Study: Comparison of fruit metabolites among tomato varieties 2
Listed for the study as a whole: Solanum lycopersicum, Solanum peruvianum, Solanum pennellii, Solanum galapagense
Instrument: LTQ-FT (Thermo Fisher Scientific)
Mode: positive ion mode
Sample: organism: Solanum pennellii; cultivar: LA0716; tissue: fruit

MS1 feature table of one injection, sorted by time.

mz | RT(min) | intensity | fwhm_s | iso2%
487.182 | 21.46 | 4.8e4 | 7 | -
182.189 | 21.46 | 3.9e4 | 9 | -
469.355 | 21.46 | 1.5e4 | 17 | -
1081.548 | 21.49 | 1.2e5 | 7 | -
610.288 | 21.49 | 9.7e4 | 53 | -
1048.538 | 21.49 | 9.5e4 | 19 | -
507.151 | 21.49 | 9.0e4 | 7 | -
592.386 | 21.49 | 7.8e4 | 17 | -
294.264 | 21.49 | 1.6e4 | 13 | -
524.763 | 21.49 | 1.5e4 | 17 | -
592.374 | 21.49 | 1.2e4 | 13 | -
395.155 | 21.52 | 1.5e5 | 8 | -
540.948 | 21.52 | 3.4e4 | 38 | -
561.790 | 21.55 | 1.5e5 | 8 | -
1122.576 | 21.55 | 1.1e5 | 8 | -
249.206 | 21.55 | 3.2e4 | 20 | -
1032.577 | 21.55 | 2.3e4 | 8 | -
309.998 | 21.55 | 1.2e4 | 9 | -
198.186 | 21.59 | 1.6e4 | 15 | -
195.088 | 21.59 | 1.4e4 | 13 | -
479.120 | 21.62 | 1.1e5 | 7 | -
757.223 | 21.62 | 1.0e5 | 7 | -
142.098 | 21.62 | 7.8e4 | 18 | -
378.031 | 21.62 | 5.3e4 | 72 | -
388.234 | 21.62 | 4.2e4 | 5 | -
381.036 | 21.62 | 1.5e4 | 18 | -
371.211 | 21.65 | 6.9e4 | 5 | -
493.136 | 21.65 | 4.0e4 | 7 | -
627.812 | 21.65 | 3.3e4 | 7 | -
235.183 | 21.65 | 2.6e4 | 11 | -
1213.596 | 21.68 | 1.2e5 | 7 | -
757.443 | 21.68 | 1.0e5 | 5 | -
607.299 | 21.68 | 7.1e4 | 11 | -
266.233 | 21.68 | 2.9e4 | 14 | -
343.104 | 21.71 | 6.1e4 | 7 | -
472.344 | 21.71 | 5.9e4 | 5 | -
464.752 | 21.73 | 1.3e5 | 11 | -
928.508 | 21.73 | 1.1e5 | 7 | -
634.386 | 21.73 | 8.9e4 | 9 | -
598.810 | 21.73 | 3.9e4 | 7 | -
